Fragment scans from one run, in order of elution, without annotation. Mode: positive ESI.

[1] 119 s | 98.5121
87.0032 Th, 91
88.0047 Th, 85
90.0052 Th, 100
90.9503 Th, 68

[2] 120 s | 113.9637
90.9485 Th, 19
113.9639 Th, 100

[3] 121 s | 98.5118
74.9487 Th, 65
87.0048 Th, 100

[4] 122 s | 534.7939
127.0908 Th, 51
155.0812 Th, 31
156.0886 Th, 26
167.1185 Th, 21
187.1243 Th, 19
195.1104 Th, 39
209.0993 Th, 31
252.1265 Th, 21
312.6811 Th, 28
350.1920 Th, 20
352.9276 Th, 28
355.7764 Th, 20
360.7034 Th, 21
380.2376 Th, 32
409.2249 Th, 25
463.7061 Th, 31
517.9197 Th, 21
534.7951 Th, 100

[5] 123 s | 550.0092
115.9585 Th, 18
133.9683 Th, 24
322.7362 Th, 10
438.1995 Th, 10
459.9355 Th, 10
470.9830 Th, 10
494.4052 Th, 9
517.9893 Th, 17
518.9734 Th, 9
526.9927 Th, 100
527.4946 Th, 41
527.9955 Th, 9
537.4830 Th, 9
538.5048 Th, 23
539.5040 Th, 16
545.2505 Th, 11
547.2593 Th, 10
550.0081 Th, 20

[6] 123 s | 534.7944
126.0546 Th, 18
127.0890 Th, 22
139.0757 Th, 20
155.0799 Th, 21
195.1139 Th, 21
226.1162 Th, 30
252.1280 Th, 22
279.8612 Th, 18
283.1782 Th, 24
293.0101 Th, 19
315.1266 Th, 18
321.1872 Th, 27
340.7302 Th, 16
376.8488 Th, 20
449.0471 Th, 23
457.8629 Th, 18
461.2335 Th, 17
534.7964 Th, 100

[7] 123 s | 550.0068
115.9581 Th, 22
133.9696 Th, 5
230.0010 Th, 5
296.0353 Th, 6
390.0601 Th, 5
406.7532 Th, 5
415.9572 Th, 6
432.9349 Th, 7
446.9102 Th, 6
454.9414 Th, 7
525.9935 Th, 9
526.9913 Th, 100
527.4915 Th, 22
527.9778 Th, 6
528.0244 Th, 8
538.5007 Th, 24
538.9976 Th, 8
539.5066 Th, 11

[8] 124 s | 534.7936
127.0856 Th, 100
155.0804 Th, 41
156.0817 Th, 49
195.1113 Th, 40
253.1613 Th, 49
269.9720 Th, 40
275.1465 Th, 59
283.1853 Th, 32
286.0640 Th, 37
296.2024 Th, 35
368.9038 Th, 29
421.0888 Th, 30
466.0411 Th, 56
476.9749 Th, 30
477.2735 Th, 47
515.4070 Th, 64
526.2358 Th, 33
526.3118 Th, 30

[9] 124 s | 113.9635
90.9474 Th, 11
100.9394 Th, 11
113.9604 Th, 100

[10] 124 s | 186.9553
96.9595 Th, 45
97.9707 Th, 71
99.0486 Th, 66
114.9700 Th, 53
118.9403 Th, 61
119.9508 Th, 57
140.0917 Th, 45
141.9539 Th, 94
142.9940 Th, 55
155.0667 Th, 51
159.9710 Th, 51
161.9476 Th, 71
162.9981 Th, 38
163.1061 Th, 83
163.9391 Th, 100
163.9755 Th, 47
169.0896 Th, 34

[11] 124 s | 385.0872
139.0117 Th, 9
139.0575 Th, 7
193.1039 Th, 9
196.0198 Th, 13
218.9773 Th, 11
232.0565 Th, 9
234.9737 Th, 11
280.9724 Th, 8
298.8260 Th, 10
315.0914 Th, 10
317.9158 Th, 16
328.0185 Th, 14
343.1949 Th, 9
345.2171 Th, 12
350.0469 Th, 12
356.9721 Th, 11
358.1074 Th, 10
385.0873 Th, 100

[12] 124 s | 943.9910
182.0989 Th, 8
416.7873 Th, 8
490.0263 Th, 8
592.6163 Th, 15
623.1641 Th, 10
692.7506 Th, 8
738.1750 Th, 11
750.8956 Th, 9
826.9948 Th, 6
841.0386 Th, 5
869.7467 Th, 10
943.9970 Th, 100

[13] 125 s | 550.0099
100.0737 Th, 7
115.9595 Th, 32
166.0297 Th, 8
375.9500 Th, 9
485.2372 Th, 10
487.9715 Th, 7
496.9704 Th, 7
508.8432 Th, 7
517.9844 Th, 12
518.1074 Th, 8
525.9881 Th, 14
526.5214 Th, 8
526.9926 Th, 100
527.4849 Th, 23
527.9990 Th, 9
529.4936 Th, 9
538.5014 Th, 17
550.0100 Th, 10

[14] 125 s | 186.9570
75.0233 Th, 26
98.9875 Th, 23
118.9434 Th, 26
127.0931 Th, 21
128.9487 Th, 26
135.9471 Th, 53
141.9580 Th, 24
145.1024 Th, 51
145.9296 Th, 91
159.9691 Th, 35
163.1125 Th, 100
163.9393 Th, 48
163.9581 Th, 33
165.1006 Th, 28
166.9302 Th, 32
171.1340 Th, 20
183.9530 Th, 21
186.9562 Th, 51

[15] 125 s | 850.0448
248.9140 Th, 9
292.9229 Th, 9
320.9160 Th, 6
351.9504 Th, 6
477.7509 Th, 9
498.6599 Th, 7
509.8823 Th, 11
523.9925 Th, 7
567.9177 Th, 7
641.4354 Th, 8
655.9736 Th, 11
666.0868 Th, 14
736.0933 Th, 9
794.4386 Th, 6
808.0047 Th, 100
808.9951 Th, 15
810.7361 Th, 8
850.0453 Th, 34

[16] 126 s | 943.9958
361.0196 Th, 15
364.0729 Th, 11
382.1385 Th, 9
383.7665 Th, 16
417.7657 Th, 15
449.6964 Th, 4
473.7719 Th, 6
512.6065 Th, 10
544.4014 Th, 13
666.7606 Th, 4
790.5635 Th, 8
826.7377 Th, 20
837.4570 Th, 15
843.9489 Th, 7
846.5399 Th, 8
849.7241 Th, 7
923.0295 Th, 7
943.9916 Th, 100

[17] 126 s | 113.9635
85.0752 Th, 8
90.9444 Th, 11
100.9414 Th, 5
101.9415 Th, 8
113.9640 Th, 100

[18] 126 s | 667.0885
281.0872 Th, 6
290.9411 Th, 6
318.8878 Th, 4
324.9793 Th, 5
325.9471 Th, 6
390.7750 Th, 8
396.9608 Th, 5
413.9781 Th, 6
415.9900 Th, 7
475.9877 Th, 5
477.9797 Th, 18
540.0078 Th, 9
558.0098 Th, 7
558.1271 Th, 5
604.7582 Th, 7
622.0281 Th, 100
623.0292 Th, 13
646.6346 Th, 6

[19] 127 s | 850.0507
189.0217 Th, 15
248.9142 Th, 13
275.9381 Th, 12
303.9441 Th, 11
327.9525 Th, 13
379.0305 Th, 15
480.9872 Th, 12
509.8186 Th, 14
543.9756 Th, 18
566.3846 Th, 28
570.7968 Th, 13
583.9847 Th, 23
628.0092 Th, 17
676.0034 Th, 16
679.0778 Th, 13
708.7094 Th, 13
808.0105 Th, 100
808.9896 Th, 38

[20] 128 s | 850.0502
225.9318 Th, 9
230.9188 Th, 11
249.9393 Th, 10
294.9208 Th, 10
299.9294 Th, 20
386.7873 Th, 8
451.9628 Th, 8
481.9640 Th, 12
524.9495 Th, 8
541.9613 Th, 11
543.9643 Th, 18
665.7929 Th, 7
695.9783 Th, 10
755.3122 Th, 8
790.0024 Th, 10
808.0007 Th, 100
808.9958 Th, 28
850.0610 Th, 49

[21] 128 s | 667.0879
239.9497 Th, 4
249.8979 Th, 5
265.0347 Th, 6
265.9550 Th, 4
274.9285 Th, 8
287.9438 Th, 4
323.9862 Th, 3
384.6964 Th, 4
391.9821 Th, 6
396.9702 Th, 4
415.9684 Th, 5
475.9952 Th, 9
478.9860 Th, 4
499.7883 Th, 4
540.0124 Th, 11
557.3683 Th, 5
622.0322 Th, 100
623.0191 Th, 14

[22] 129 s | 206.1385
80.9520 Th, 16
81.0736 Th, 8
102.0595 Th, 16
125.9857 Th, 10
142.9637 Th, 13
165.9637 Th, 10
178.9994 Th, 8
186.9548 Th, 22
188.0594 Th, 3
188.1275 Th, 22
188.9549 Th, 13
206.1412 Th, 100

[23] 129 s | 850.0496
245.9321 Th, 16
269.9342 Th, 11
283.8677 Th, 10
370.9634 Th, 9
498.1346 Th, 17
523.9224 Th, 11
544.9625 Th, 10
563.9522 Th, 17
565.9620 Th, 11
583.9543 Th, 15
655.9577 Th, 10
657.7266 Th, 11
675.9730 Th, 26
733.0152 Th, 12
808.0021 Th, 100
808.1615 Th, 13
809.0063 Th, 17
850.0499 Th, 58

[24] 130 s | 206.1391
111.0428 Th, 14
129.0121 Th, 12
129.9486 Th, 8
148.9360 Th, 15
153.0893 Th, 9
163.9252 Th, 9
164.9460 Th, 9
165.9573 Th, 10
186.9546 Th, 8
186.9715 Th, 11
206.1412 Th, 100

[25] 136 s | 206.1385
109.1014 Th, 11
145.9724 Th, 21
178.9963 Th, 15
183.1683 Th, 20
183.9413 Th, 15
186.9588 Th, 44
188.1232 Th, 13
190.1473 Th, 10
206.1417 Th, 100

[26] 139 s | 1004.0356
301.2084 Th, 11
382.2014 Th, 8
454.9201 Th, 6
507.7047 Th, 10
511.2162 Th, 11
576.8563 Th, 13
618.8359 Th, 11
789.8682 Th, 6
884.2166 Th, 9
921.9850 Th, 9
924.2061 Th, 10
934.4363 Th, 8
943.9907 Th, 100
944.0688 Th, 11
944.9875 Th, 15
946.0024 Th, 7
984.2059 Th, 5
987.8715 Th, 4

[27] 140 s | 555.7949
116.0703 Th, 38
188.0082 Th, 31
195.1151 Th, 25
213.1222 Th, 34
242.8552 Th, 40
244.1368 Th, 39
280.0688 Th, 41
316.8907 Th, 27
361.2011 Th, 25
380.2255 Th, 50
440.7516 Th, 45
453.9351 Th, 26
506.8003 Th, 55
511.2400 Th, 27
513.9216 Th, 37
526.2924 Th, 32
534.0154 Th, 44
554.2933 Th, 100

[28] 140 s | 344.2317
89.0581 Th, 12
97.0996 Th, 14
133.0824 Th, 15
175.8154 Th, 6
178.1242 Th, 19
187.1188 Th, 17
197.1356 Th, 16
208.0245 Th, 16
276.9047 Th, 16
320.9032 Th, 4
324.7849 Th, 9
326.0085 Th, 16
327.2004 Th, 100
328.2050 Th, 13
328.2366 Th, 17
331.8633 Th, 16
342.7128 Th, 12

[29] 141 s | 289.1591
133.9292 Th, 11
151.0701 Th, 27
152.0931 Th, 15
163.0715 Th, 64
165.0896 Th, 35
181.0862 Th, 11
195.0979 Th, 100
195.1549 Th, 11
207.1039 Th, 18
207.2073 Th, 12
208.1033 Th, 10
225.1111 Th, 35
247.0603 Th, 16
248.8936 Th, 18
257.1342 Th, 35
264.8858 Th, 10
271.1512 Th, 11
283.8844 Th, 14

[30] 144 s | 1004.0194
204.0858 Th, 14
432.1565 Th, 21
516.7681 Th, 17
671.1703 Th, 17
702.1868 Th, 16
709.3640 Th, 19
730.7789 Th, 9
825.6622 Th, 6
840.9218 Th, 10
943.9938 Th, 100
944.9834 Th, 52
945.9702 Th, 11
946.0154 Th, 11
957.0554 Th, 32
985.0091 Th, 6
995.4924 Th, 13

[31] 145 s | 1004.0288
296.0285 Th, 17
302.0504 Th, 20
362.1785 Th, 19
370.8729 Th, 18
400.8911 Th, 17
462.1953 Th, 12
483.4290 Th, 21
506.7782 Th, 16
569.7793 Th, 13
592.5941 Th, 16
658.6434 Th, 13
745.0051 Th, 16
747.1606 Th, 12
861.0910 Th, 26
921.9409 Th, 15
943.9894 Th, 100
944.9807 Th, 13
945.0428 Th, 20

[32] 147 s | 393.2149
149.9466 Th, 29
179.9734 Th, 15
184.0357 Th, 18
227.1628 Th, 16
241.0837 Th, 21
251.0705 Th, 15
260.0565 Th, 16
283.1508 Th, 23
292.8108 Th, 21
316.7906 Th, 22
329.1811 Th, 100
330.1721 Th, 24
347.1876 Th, 15
350.1898 Th, 19
352.8805 Th, 19
366.2341 Th, 19
368.2145 Th, 19
393.2200 Th, 50

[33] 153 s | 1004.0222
83.0596 Th, 17
133.9170 Th, 14
143.0582 Th, 13
261.0511 Th, 13
338.0974 Th, 17
341.9283 Th, 12
505.4987 Th, 22
531.0900 Th, 11
536.3151 Th, 15
678.0609 Th, 14
754.9703 Th, 12
801.5342 Th, 13
850.2089 Th, 22
919.0023 Th, 14
943.9107 Th, 12
943.9937 Th, 100
957.9803 Th, 13
965.0184 Th, 37

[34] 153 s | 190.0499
92.9686 Th, 24
123.0439 Th, 24
170.9939 Th, 22
171.0386 Th, 13
171.1430 Th, 10
171.1824 Th, 8
172.0372 Th, 13
173.1464 Th, 18
178.9895 Th, 29
190.0475 Th, 100

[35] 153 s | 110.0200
77.9998 Th, 26
78.0310 Th, 7
78.0884 Th, 4
82.9976 Th, 19
87.0039 Th, 84
90.0069 Th, 16
90.9463 Th, 12
98.9092 Th, 4
99.0136 Th, 30
99.0659 Th, 5
110.0198 Th, 100

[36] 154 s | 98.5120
78.0005 Th, 11
87.0061 Th, 100
90.0038 Th, 41
93.0860 Th, 49

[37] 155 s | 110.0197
77.9985 Th, 18
86.0027 Th, 16
87.0023 Th, 63
90.0075 Th, 32
90.9499 Th, 2
96.0107 Th, 9
97.0452 Th, 8
98.8937 Th, 4
99.0112 Th, 44
99.9938 Th, 6
110.0194 Th, 100

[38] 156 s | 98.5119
78.0034 Th, 46
87.0029 Th, 100
88.0085 Th, 59

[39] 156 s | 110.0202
78.0007 Th, 22
82.9995 Th, 25
86.0065 Th, 16
87.0033 Th, 100
90.0083 Th, 11
90.9472 Th, 8
96.0076 Th, 33
97.9512 Th, 7
99.0145 Th, 15
99.1338 Th, 3
99.9485 Th, 19
110.0194 Th, 57

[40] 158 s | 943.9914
131.0040 Th, 15
201.1632 Th, 18
343.0824 Th, 10
425.8298 Th, 8
455.8887 Th, 16
483.0732 Th, 13
521.1425 Th, 15
622.0377 Th, 9
624.3396 Th, 8
658.3420 Th, 9
661.9224 Th, 14
752.1877 Th, 9
784.7175 Th, 7
791.7096 Th, 7
816.1112 Th, 8
877.3058 Th, 7
922.0074 Th, 6
943.9951 Th, 100

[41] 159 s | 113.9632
113.0901 Th, 5
113.9642 Th, 100
114.0926 Th, 40

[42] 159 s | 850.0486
246.9157 Th, 9
285.0332 Th, 11
299.9576 Th, 8
309.1396 Th, 10
350.1733 Th, 8
449.9550 Th, 8
460.9823 Th, 9
513.8911 Th, 12
543.0280 Th, 10
543.9617 Th, 18
588.2616 Th, 7
625.6967 Th, 13
675.9854 Th, 8
728.6932 Th, 7
789.8931 Th, 8
807.9957 Th, 100
809.0207 Th, 20
836.7162 Th, 7

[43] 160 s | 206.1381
102.0517 Th, 14
113.9623 Th, 24
117.9288 Th, 17
158.9650 Th, 6
163.1360 Th, 15
178.9936 Th, 11
206.1407 Th, 100

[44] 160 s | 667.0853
227.9230 Th, 10
268.9250 Th, 7
274.9292 Th, 11
290.9248 Th, 7
331.9575 Th, 9
352.9532 Th, 6
430.8586 Th, 15
445.9798 Th, 8
455.9911 Th, 7
458.0569 Th, 7
521.2042 Th, 6
528.8622 Th, 13
540.0089 Th, 17
622.0287 Th, 100
623.0217 Th, 25
624.0330 Th, 18
650.6731 Th, 13
664.4679 Th, 7

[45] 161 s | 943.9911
143.0531 Th, 13
543.7424 Th, 13
565.5123 Th, 12
590.8420 Th, 15
596.2276 Th, 10
603.8164 Th, 8
639.9105 Th, 9
673.1381 Th, 7
745.2635 Th, 10
745.3457 Th, 11
770.6396 Th, 7
827.2802 Th, 13
827.7719 Th, 7
834.6071 Th, 12
852.7620 Th, 7
863.8986 Th, 12
941.4291 Th, 8
943.9904 Th, 100

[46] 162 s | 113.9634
90.9399 Th, 6
100.9454 Th, 7
113.9628 Th, 100

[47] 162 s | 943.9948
315.1302 Th, 11
353.9618 Th, 13
379.8937 Th, 10
382.0140 Th, 11
426.7804 Th, 8
499.8526 Th, 11
524.4785 Th, 9
525.2053 Th, 14
571.3695 Th, 12
641.5863 Th, 8
664.0917 Th, 10
731.5632 Th, 14
789.9630 Th, 7
847.0206 Th, 5
915.6906 Th, 9
922.0308 Th, 9
926.8713 Th, 20
943.9924 Th, 100

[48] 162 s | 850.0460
219.0813 Th, 13
226.1139 Th, 13
266.1172 Th, 11
396.8223 Th, 18
434.2115 Th, 13
495.8665 Th, 11
530.7028 Th, 11
622.0188 Th, 11
635.9623 Th, 10
652.2424 Th, 11
655.9802 Th, 20
675.9728 Th, 18
684.7928 Th, 16
695.9860 Th, 11
807.7982 Th, 18
808.0033 Th, 100
810.5900 Th, 13
850.0586 Th, 51

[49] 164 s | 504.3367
202.9005 Th, 21
218.0478 Th, 20
236.9845 Th, 16
291.0947 Th, 15
325.8813 Th, 15
346.1621 Th, 23
385.2152 Th, 16
408.8326 Th, 16
409.2292 Th, 15
409.8744 Th, 26
437.9977 Th, 24
442.8810 Th, 15
444.1048 Th, 16
459.2791 Th, 32
461.1677 Th, 28
463.4257 Th, 15
498.0969 Th, 16
504.3401 Th, 100

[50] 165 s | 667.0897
132.9280 Th, 6
213.1263 Th, 8
228.0521 Th, 9
245.9304 Th, 6
245.9708 Th, 9
254.9349 Th, 8
274.9321 Th, 8
287.9480 Th, 7
349.9712 Th, 11
413.9827 Th, 6
499.3778 Th, 7
540.0158 Th, 18
622.0292 Th, 100
622.0984 Th, 8
623.0435 Th, 18
624.0385 Th, 10
627.5115 Th, 7
653.4148 Th, 10

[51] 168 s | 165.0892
165.0429 Th, 18
165.0881 Th, 100

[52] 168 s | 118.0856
117.9797 Th, 15
118.0501 Th, 19
118.0867 Th, 100

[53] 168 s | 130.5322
90.0051 Th, 43
110.0203 Th, 35
112.0752 Th, 30
112.9594 Th, 20
113.0567 Th, 37
113.9651 Th, 100
119.9733 Th, 27

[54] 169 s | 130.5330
88.9799 Th, 68
90.9059 Th, 29
98.9028 Th, 8
99.0145 Th, 35
108.9642 Th, 34
109.0211 Th, 36
113.9618 Th, 100
120.0238 Th, 29

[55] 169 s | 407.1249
107.0479 Th, 24
118.0638 Th, 16
194.0218 Th, 21
221.9801 Th, 19
244.0774 Th, 16
260.0560 Th, 13
281.1183 Th, 15
290.8990 Th, 13
302.0775 Th, 19
305.8549 Th, 12
319.1103 Th, 14
326.8726 Th, 15
327.0871 Th, 24
332.8926 Th, 19
336.8840 Th, 16
361.1187 Th, 67
405.3120 Th, 20
407.1293 Th, 100

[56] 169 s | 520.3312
187.9971 Th, 25
273.1264 Th, 14
283.1753 Th, 21
331.9513 Th, 20
337.2051 Th, 21
370.9684 Th, 24
376.9304 Th, 17
397.0772 Th, 14
420.7430 Th, 17
439.9103 Th, 17
451.9586 Th, 22
474.8967 Th, 14
476.5492 Th, 21
488.1526 Th, 30
495.9436 Th, 14
503.3052 Th, 53
518.2445 Th, 17
520.3376 Th, 100

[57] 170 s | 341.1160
123.0218 Th, 11
131.9310 Th, 9
151.0307 Th, 8
167.0047 Th, 10
170.0798 Th, 8
184.0396 Th, 14
187.0323 Th, 9
210.9434 Th, 11
216.8198 Th, 12
249.9538 Th, 8
255.0894 Th, 11
295.1119 Th, 100
296.1180 Th, 25
297.1131 Th, 9
316.1362 Th, 7
325.1259 Th, 37
332.1662 Th, 10
341.1160 Th, 92

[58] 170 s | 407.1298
110.0667 Th, 18
135.0728 Th, 21
149.9482 Th, 17
151.0378 Th, 20
167.0169 Th, 17
175.0690 Th, 18
197.0251 Th, 14
209.0961 Th, 25
211.0268 Th, 18
244.0497 Th, 14
275.0213 Th, 22
275.1131 Th, 19
302.0887 Th, 30
308.1622 Th, 15
361.1144 Th, 20
361.1690 Th, 17
384.9852 Th, 21
407.1277 Th, 100

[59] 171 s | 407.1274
120.0803 Th, 14
135.0696 Th, 38
199.1462 Th, 18
209.0451 Th, 10
209.1643 Th, 12
254.8978 Th, 10
302.0877 Th, 16
319.1072 Th, 29
319.1594 Th, 11
320.0902 Th, 13
325.1869 Th, 13
341.9380 Th, 9
344.1165 Th, 12
361.1239 Th, 22
363.1205 Th, 13
379.1461 Th, 11
397.4604 Th, 14
407.1250 Th, 100

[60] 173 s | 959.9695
256.1047 Th, 21
282.1483 Th, 24
300.1777 Th, 32
320.9624 Th, 21
390.8478 Th, 18
625.5110 Th, 22
626.0421 Th, 22
647.0375 Th, 21
781.6938 Th, 18
835.4206 Th, 17
837.7701 Th, 21
879.2536 Th, 19
883.2565 Th, 32
899.9436 Th, 25
927.7842 Th, 28
937.9569 Th, 17
957.9979 Th, 22
959.9568 Th, 100

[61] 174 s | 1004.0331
272.8466 Th, 17
415.4680 Th, 21
581.7104 Th, 13
602.0154 Th, 15
604.6701 Th, 10
622.0167 Th, 12
709.5065 Th, 15
732.3420 Th, 18
783.2391 Th, 11
865.3528 Th, 11
865.8167 Th, 14
889.8367 Th, 12
922.9948 Th, 18
943.9859 Th, 100
944.0492 Th, 27
944.9885 Th, 44
945.1868 Th, 12
959.0187 Th, 11

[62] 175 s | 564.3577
147.0769 Th, 28
156.8873 Th, 17
172.8654 Th, 23
214.9384 Th, 15
250.0377 Th, 25
320.8912 Th, 18
345.0739 Th, 13
369.2015 Th, 17
371.1021 Th, 22
388.0273 Th, 20
447.7430 Th, 17
464.8508 Th, 18
500.7385 Th, 14
503.1345 Th, 12
519.6551 Th, 20
547.3383 Th, 45
548.3518 Th, 33
564.3555 Th, 100

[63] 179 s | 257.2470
131.0548 Th, 33
136.0715 Th, 26
167.0133 Th, 100
167.0847 Th, 26
184.0435 Th, 40
211.9196 Th, 19
216.0884 Th, 33
225.1076 Th, 25
234.9556 Th, 27
235.9998 Th, 28
237.9802 Th, 19
239.1340 Th, 26
239.1543 Th, 35

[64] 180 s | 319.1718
141.1704 Th, 25
163.0700 Th, 60
164.0757 Th, 19
208.8436 Th, 19
225.1086 Th, 100
236.8416 Th, 19
239.1294 Th, 20
240.0302 Th, 24
244.9493 Th, 24
250.0146 Th, 19
257.1143 Th, 18
272.8480 Th, 22
276.0882 Th, 25
279.8507 Th, 23
287.1551 Th, 34
296.0380 Th, 21
301.1624 Th, 18
317.1896 Th, 18

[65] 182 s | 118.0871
118.0881 Th, 100

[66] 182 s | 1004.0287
326.1311 Th, 17
404.9803 Th, 16
416.0631 Th, 22
422.9239 Th, 12
430.6961 Th, 13
431.9571 Th, 14
540.9642 Th, 13
622.2526 Th, 26
809.6675 Th, 10
832.4024 Th, 10
893.8875 Th, 16
921.9987 Th, 10
923.0135 Th, 10
924.4651 Th, 16
943.9965 Th, 100
944.1396 Th, 15
957.9968 Th, 16
979.7410 Th, 18

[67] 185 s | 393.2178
149.0204 Th, 24
162.9976 Th, 25
201.0328 Th, 33
247.0618 Th, 29
263.0538 Th, 24
265.9731 Th, 24
283.1480 Th, 22
294.9235 Th, 24
294.9841 Th, 22
309.1695 Th, 28
327.1727 Th, 21
329.1780 Th, 100
332.9946 Th, 32
347.1784 Th, 53
348.1879 Th, 31
350.1240 Th, 30
352.9750 Th, 22
370.1931 Th, 41

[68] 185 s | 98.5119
77.9959 Th, 23
86.0048 Th, 34
87.0033 Th, 100
96.0071 Th, 34

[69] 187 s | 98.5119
77.9980 Th, 35
82.9958 Th, 23
87.0023 Th, 100
90.0076 Th, 21
90.1076 Th, 9
96.0069 Th, 25

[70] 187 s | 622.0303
107.0504 Th, 3
245.9354 Th, 4
269.9434 Th, 4
271.9395 Th, 3
281.0547 Th, 3
331.9578 Th, 4
332.9315 Th, 4
349.9595 Th, 3
351.9705 Th, 3
353.9633 Th, 3
393.9660 Th, 4
413.9771 Th, 3
477.9947 Th, 7
505.7479 Th, 3
540.0038 Th, 12
558.0045 Th, 3
610.9141 Th, 3
622.0317 Th, 100

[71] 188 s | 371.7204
86.0938 Th, 56
106.0506 Th, 100
161.1257 Th, 32
177.1286 Th, 24
180.8448 Th, 25
183.1492 Th, 41
194.0426 Th, 22
197.0209 Th, 21
215.0981 Th, 48
221.0221 Th, 20
245.0353 Th, 25
268.1399 Th, 23
334.0820 Th, 21
339.9447 Th, 25
342.1946 Th, 27
348.1811 Th, 26
356.1005 Th, 22
369.2205 Th, 22

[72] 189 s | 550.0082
95.0278 Th, 7
115.9612 Th, 30
116.9643 Th, 6
133.9712 Th, 6
155.9793 Th, 5
260.0492 Th, 5
280.0744 Th, 6
441.8457 Th, 7
478.4647 Th, 6
509.4895 Th, 6
517.9985 Th, 8
525.9968 Th, 9
526.9937 Th, 100
527.5018 Th, 22
528.0058 Th, 14
529.4722 Th, 6
538.4938 Th, 20
550.0038 Th, 8

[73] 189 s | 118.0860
87.5106 Th, 14
105.5195 Th, 11
118.0841 Th, 100

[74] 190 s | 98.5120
77.9979 Th, 66
82.9974 Th, 18
87.0041 Th, 100
90.9470 Th, 15

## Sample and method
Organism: Homo sapiens
Acquired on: maXis
Study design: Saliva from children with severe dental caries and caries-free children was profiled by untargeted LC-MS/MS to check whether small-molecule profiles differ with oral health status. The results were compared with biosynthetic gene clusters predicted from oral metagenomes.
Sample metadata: clinical group: severe dental caries; material: saliva; extract: methanol-water (4:1); method: C18 reverse phase, ESI positive, maXis; dentition stage: Mixed
Project: Children Saliva
Keywords: Saliva Childhood Caries Health
Repository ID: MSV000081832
